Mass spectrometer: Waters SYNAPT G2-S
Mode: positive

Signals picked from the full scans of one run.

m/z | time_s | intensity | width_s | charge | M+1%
259.152 | 625 | 4.0e2 | 76 | - | -
350.250 | 625 | 3.5e2 | 28 | - | -
488.781 | 625 | 2.8e2 | 48 | - | -
375.249 | 625 | 2.7e2 | 23 | - | -
174.090 | 625 | 2.7e2 | 33 | - | -
624.847 | 625 | 2.7e2 | 45 | - | -
299.183 | 625 | 2.6e2 | 60 | - | -
286.310 | 625 | 2.5e2 | 76 | - | -
271.151 | 629 | 1.1e3 | 232 | - | -
135.003 | 629 | 7.3e2 | 56 | - | -
107.060 | 629 | 4.5e2 | 53 | - | -
352.102 | 629 | 3.9e2 | 115 | - | -
708.807 | 629 | 3.7e2 | 176 | - | -
588.807 | 629 | 3.2e2 | 35 | - | -
844.784 | 629 | 2.6e2 | 81 | - | -
178.097 | 629 | 2.3e2 | 71 | - | -
233.078 | 632 | 9.5e2 | 113 | - | -
779.148 | 632 | 8.6e2 | 41 | 1 | 66
593.342 | 632 | 4.5e2 | 36 | - | -
139.098 | 632 | 4.3e2 | 109 | - | -
157.083 | 632 | 4.2e2 | 93 | - | -
388.851 | 632 | 4.0e2 | 72 | - | -
818.767 | 632 | 4.0e2 | 41 | - | -
156.080 | 632 | 3.5e2 | 145 | - | -
174.102 | 632 | 3.5e2 | 176 | - | -
437.204 | 632 | 3.1e2 | 33 | - | -
214.113 | 632 | 2.3e2 | 79 | - | -
126.067 | 632 | 2.2e2 | 20 | - | -
123.100 | 632 | 2.2e2 | 48 | - | -
273.094 | 637 | 1.8e3 | 253 | - | -
498.900 | 637 | 8.2e2 | 36 | - | -
164.118 | 637 | 6.1e2 | 176 | - | -
758.220 | 637 | 4.6e2 | 51 | 1 | 43
557.095 | 637 | 2.6e2 | 25 | - | -
361.146 | 640 | 1.4e3 | 149 | 1 | 30
650.846 | 640 | 8.0e2 | 105 | - | -
666.819 | 640 | 5.7e2 | 152 | - | -
759.215 | 640 | 4.6e2 | 45 | - | -
138.091 | 640 | 4.0e2 | 181 | - | -
161.108 | 640 | 3.9e2 | 32 | - | -
495.308 | 640 | 3.9e2 | 28 | - | -
398.241 | 640 | 3.4e2 | 76 | - | -
624.762 | 640 | 2.5e2 | 28 | - | -
221.114 | 640 | 2.3e2 | 16 | - | -
409.269 | 645 | 9.0e2 | 13 | - | -
245.135 | 645 | 5.6e2 | 85 | - | -
259.115 | 645 | 5.5e2 | 108 | - | -
561.361 | 645 | 5.1e2 | 36 | - | -
682.797 | 645 | 3.7e2 | 152 | - | -
438.853 | 645 | 3.0e2 | 88 | - | -
787.580 | 648 | 5.0e2 | 56 | - | -
227.126 | 648 | 5.0e2 | 152 | - | -
148.113 | 648 | 4.4e2 | 118 | - | -
338.107 | 648 | 4.0e2 | 84 | - | -
166.109 | 648 | 3.9e2 | 165 | - | -
166.134 | 648 | 3.3e2 | 69 | - | -
180.101 | 648 | 3.2e2 | 45 | - | -
195.122 | 648 | 3.1e2 | 23 | - | -
241.178 | 648 | 3.1e2 | 44 | - | -
252.196 | 648 | 2.5e2 | 28 | - | -
677.491 | 648 | 2.2e2 | 23 | - | -
143.959 | 648 | 2.2e2 | 72 | - | -
734.807 | 653 | 6.5e2 | 133 | - | -
430.387 | 653 | 4.5e2 | 149 | - | -
229.068 | 653 | 4.3e2 | 128 | - | -
691.488 | 653 | 3.9e2 | 23 | - | -
284.822 | 653 | 3.1e2 | 43 | - | -
241.104 | 653 | 3.1e2 | 25 | - | -
204.124 | 653 | 2.8e2 | 40 | - | -
184.111 | 653 | 2.7e2 | 61 | - | -
207.097 | 653 | 2.5e2 | 33 | - | -
201.073 | 657 | 1.3e3 | 250 | - | -
137.108 | 657 | 1.1e3 | 236 | - | -
373.217 | 657 | 4.3e2 | 144 | - | -
249.048 | 657 | 3.5e2 | 205 | - | -
133.076 | 657 | 3.4e2 | 229 | - | -
153.066 | 657 | 3.2e2 | 92 | - | -
168.114 | 657 | 2.8e2 | 40 | - | -
443.295 | 657 | 2.1e2 | 53 | - | -
245.099 | 660 | 1.2e3 | 212 | - | -
110.071 | 660 | 8.1e2 | 250 | - | -
149.083 | 660 | 6.1e2 | 126 | - | -
171.063 | 660 | 2.4e2 | 89 | - | -
178.108 | 660 | 1.9e2 | 33 | - | -
582.400 | 665 | 2.2e3 | 13 | - | -
179.064 | 665 | 1.3e3 | 258 | - | -
579.922 | 665 | 1.1e3 | 13 | - | -
530.848 | 665 | 7.0e2 | 48 | - | -
304.298 | 665 | 5.5e2 | 177 | - | -
287.146 | 665 | 4.5e2 | 228 | - | -
448.888 | 665 | 3.5e2 | 28 | - | -
537.353 | 665 | 3.3e2 | 51 | - | -
162.112 | 665 | 3.2e2 | 28 | - | -
187.145 | 665 | 3.1e2 | 61 | - | -
493.223 | 665 | 2.5e2 | 49 | - | -
125.091 | 668 | 7.8e2 | 253 | - | -
261.127 | 668 | 7.0e2 | 49 | - | -
383.126 | 668 | 6.9e2 | 21 | - | -
289.125 | 668 | 6.4e2 | 77 | - | -
733.536 | 668 | 3.0e2 | 20 | - | -
